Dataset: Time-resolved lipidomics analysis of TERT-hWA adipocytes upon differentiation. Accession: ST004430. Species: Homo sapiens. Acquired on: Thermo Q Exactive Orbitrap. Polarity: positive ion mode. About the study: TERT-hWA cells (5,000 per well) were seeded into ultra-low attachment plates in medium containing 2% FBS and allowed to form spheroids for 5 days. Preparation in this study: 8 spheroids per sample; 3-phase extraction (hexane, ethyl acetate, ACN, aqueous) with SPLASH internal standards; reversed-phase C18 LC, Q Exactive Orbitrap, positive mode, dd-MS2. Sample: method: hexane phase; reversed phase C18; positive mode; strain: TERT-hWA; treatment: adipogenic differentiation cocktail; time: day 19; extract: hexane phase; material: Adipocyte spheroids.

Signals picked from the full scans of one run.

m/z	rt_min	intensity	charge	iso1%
497.8310	6.67	2.6e4	-	-
368.2643	6.67	2.5e4	-	-
267.1207	6.67	2.3e4	-	-
320.2072	6.67	2.3e4	-	-
293.1734	6.71	3.4e4	-	-
630.8058	6.71	3.2e4	-	-
314.3056	6.71	2.4e4	-	-
508.4577	6.75	6.3e4	-	-
441.7880	6.75	3.2e4	-	-
305.2523	6.75	2.9e4	-	-
577.4079	6.80	7.4e4	-	-
651.8675	6.80	2.7e4	-	-
280.2484	6.80	2.4e4	-	-
252.9974	6.80	2.3e4	-	-
458.7868	6.80	2.2e4	-	-
572.4524	6.84	8.3e4	-	-
276.2171	6.84	2.8e4	-	-
496.3404	6.84	2.4e4	-	-
493.3506	6.89	1.2e5	1	28
513.3224	6.89	6.3e4	-	-
536.4889	6.89	5.3e4	-	-
356.3528	6.89	2.6e4	-	-
488.3952	6.93	1.5e5	1	30
516.4267	6.93	1.5e5	1	36
464.4314	6.93	7.8e4	-	-
376.0603	6.93	7.5e4	-	-
509.3252	6.93	5.3e4	-	-
375.0668	6.93	3.3e4	-	-
370.1289	6.93	3.2e4	-	-
580.2284	6.98	1.0e5	1	49
362.2169	6.98	3.0e4	-	-
483.2885	6.98	2.9e4	-	-
445.3318	7.02	1.2e5	1	23
371.1012	7.02	3.8e4	-	-
429.8438	7.02	3.0e4	-	-
313.1621	7.02	2.7e4	-	-
467.3140	7.06	8.2e4	1	30
1187.6803	7.06	7.4e4	-	-
536.8033	7.06	6.8e4	-	-
340.3576	7.06	5.7e4	-	-
364.3062	7.06	2.6e4	-	-
400.9031	7.06	2.4e4	-	-
687.4151	7.11	1.6e5	-	-
448.4002	7.11	4.6e4	-	-
291.8717	7.11	3.4e4	-	-
436.8580	7.11	2.7e4	-	-
1159.6855	7.15	1.7e5	1	71
1138.7568	7.15	1.1e5	1	79
420.4054	7.15	8.6e4	-	-
1143.7117	7.15	6.4e4	-	-
674.7748	7.15	3.5e4	-	-
432.3267	7.20	2.2e5	-	-
564.3664	7.20	7.0e4	-	-
901.6521	7.20	5.5e4	1	72
759.5019	7.20	3.6e4	-	-
318.2279	7.20	3.4e4	-	-
505.4011	7.24	3.8e4	-	-
492.4543	7.24	3.4e4	-	-
361.8563	7.24	2.8e4	-	-
414.3129	7.24	2.6e4	-	-
521.4402	7.29	1.3e5	-	-
447.3733	7.29	1.1e5	-	-
492.4351	7.29	9.7e4	-	-
469.3570	7.29	7.8e4	-	-
492.4636	7.29	6.5e4	-	-
887.6380	7.29	3.8e4	-	-
256.8507	7.29	3.1e4	-	-
257.0997	7.29	2.9e4	-	-
620.7761	7.29	2.4e4	-	-
694.4599	7.33	1.7e5	-	-
666.4284	7.33	1.3e5	-	-
534.4158	7.33	7.0e4	-	-
276.1193	7.33	5.4e4	-	-
494.8306	7.33	5.3e4	-	-
603.4242	7.33	4.6e4	-	-
271.2269	7.33	3.8e4	-	-
252.9974	7.33	3.3e4	-	-
330.2640	7.33	3.1e4	-	-
303.2897	7.33	2.8e4	-	-
498.8283	7.33	2.6e4	-	-
366.3733	7.38	1.9e5	-	-
549.4714	7.38	1.8e5	-	-
859.6064	7.38	1.7e5	1	63
447.3149	7.38	1.4e5	1	26
931.6436	7.38	1.3e5	1	69
535.4546	7.38	1.2e5	-	-
447.3218	7.38	8.6e4	-	-
469.2947	7.38	8.5e4	1	40
492.3757	7.38	8.2e4	-	-
469.3642	7.38	7.0e4	1	37
469.3019	7.38	6.7e4	-	-
537.3174	7.38	5.8e4	-	-
910.7140	7.38	5.8e4	1	86
393.2874	7.38	3.7e4	-	-
280.0970	7.38	2.9e4	-	-
283.2261	7.38	2.6e4	-	-
253.1425	7.38	2.4e4	-	-
301.1625	7.38	2.3e4	-	-
289.1800	7.42	9.2e4	-	-
376.3788	7.42	7.0e4	-	-
349.2375	7.42	4.2e4	-	-
284.2224	7.42	3.1e4	-	-
270.9778	7.42	3.0e4	-	-
283.1753	7.42	2.9e4	-	-
702.5373	7.42	2.9e4	-	-
504.4047	7.42	2.7e4	-	-
300.8956	7.47	1.3e5	-	-
358.8541	7.47	8.7e4	-	-
543.3406	7.47	3.1e4	-	-
699.7965	7.47	2.9e4	-	-
762.8207	7.51	3.1e4	-	-
316.2487	7.51	3.0e4	-	-
294.2280	7.51	2.9e4	-	-
472.4372	7.56	1.8e5	1	37
444.4054	7.56	1.3e5	1	34
427.3790	7.56	8.6e4	-	-
294.2642	7.56	3.2e4	-	-
368.8831	7.60	1.2e5	-	-
332.8401	7.60	5.5e4	-	-
421.8890	7.60	3.7e4	-	-
280.2484	7.60	2.8e4	-	-
258.9805	7.60	2.7e4	-	-
307.1905	7.65	1.9e5	-	-
649.4022	7.65	1.9e5	-	-
694.4601	7.65	9.7e4	-	-
562.4838	7.65	6.1e4	-	-
416.8132	7.65	4.2e4	-	-
893.6861	7.65	3.7e4	-	-
274.1647	7.65	3.1e4	-	-
381.3413	7.65	3.1e4	-	-
285.2426	7.65	2.8e4	-	-
346.0097	7.65	2.8e4	-	-
364.3060	7.65	2.4e4	-	-
742.7627	7.69	3.0e4	-	-
262.2532	7.69	2.7e4	-	-
300.1809	7.69	2.4e4	-	-
604.7906	7.74	5.1e4	-	-
287.1546	7.78	3.2e4	-	-
552.7893	7.78	2.7e4	-	-
283.9732	7.83	2.6e4	-	-
563.3703	7.83	2.6e4	-	-
820.7788	7.83	2.5e4	-	-
565.8192	7.83	2.4e4	-	-
436.8711	7.87	7.2e4	-	-
463.3193	7.87	6.3e4	-	-
448.4366	7.87	5.7e4	-	-
873.6229	7.92	3.1e4	-	-
260.1940	7.92	2.4e4	-	-
507.8596	7.92	2.4e4	-	-
304.2122	7.96	2.9e4	-	-
266.1391	7.96	2.6e4	-	-
418.8099	7.96	2.5e4	-	-
314.3057	7.96	2.3e4	-	-
350.2178	7.96	2.1e4	-	-
648.1947	8.00	6.2e4	1	52
356.3528	8.00	2.3e4	-	-
280.2483	8.00	2.1e4	-	-
521.3823	8.05	1.9e5	1	33
544.4582	8.05	1.8e5	1	35
592.5522	8.05	5.3e4	-	-
288.2537	8.05	2.5e4	-	-
722.4919	8.09	2.0e5	1	53
537.3564	8.09	8.0e4	-	-
330.2641	8.09	2.6e4	-	-
414.8680	8.09	2.5e4	-	-
393.3395	8.14	1.3e5	-	-
256.8509	8.14	3.4e4	-	-
467.3174	8.18	2.0e5	1	33
686.1833	8.18	1.7e5	1	70
498.3645	8.18	6.3e4	-	-
462.1474	8.18	5.3e4	-	-
445.3352	8.18	5.1e4	-	-
483.2917	8.18	4.5e4	-	-
366.2644	8.18	2.6e4	-	-
596.7592	8.18	2.2e4	-	-
654.2479	8.22	9.9e4	1	50
513.3371	8.22	4.0e4	-	-
475.3792	8.27	1.6e5	1	37
497.2589	8.27	3.7e4	-	-
280.2486	8.27	2.4e4	-	-
497.3612	8.31	1.8e5	-	-
285.1312	8.36	3.0e4	-	-
528.7715	8.36	2.4e4	-	-
640.8348	8.36	2.4e4	-	-
392.7962	8.36	2.2e4	-	-
576.4668	8.40	1.7e5	1	36
569.3858	8.40	1.2e5	1	32
569.3644	8.40	7.9e4	-	-
564.4303	8.40	7.7e4	-	-
679.4499	8.40	5.8e4	-	-
592.4613	8.40	4.4e4	-	-
585.3576	8.40	4.2e4	-	-
696.4763	8.40	3.7e4	-	-
701.4325	8.40	3.2e4	-	-
283.9733	8.40	2.6e4	-	-
431.2383	8.40	2.5e4	-	-
288.9556	8.40	2.3e4	-	-
313.2359	8.40	2.3e4	-	-
724.5076	8.45	1.0e5	1	54
257.0998	8.45	2.8e4	-	-
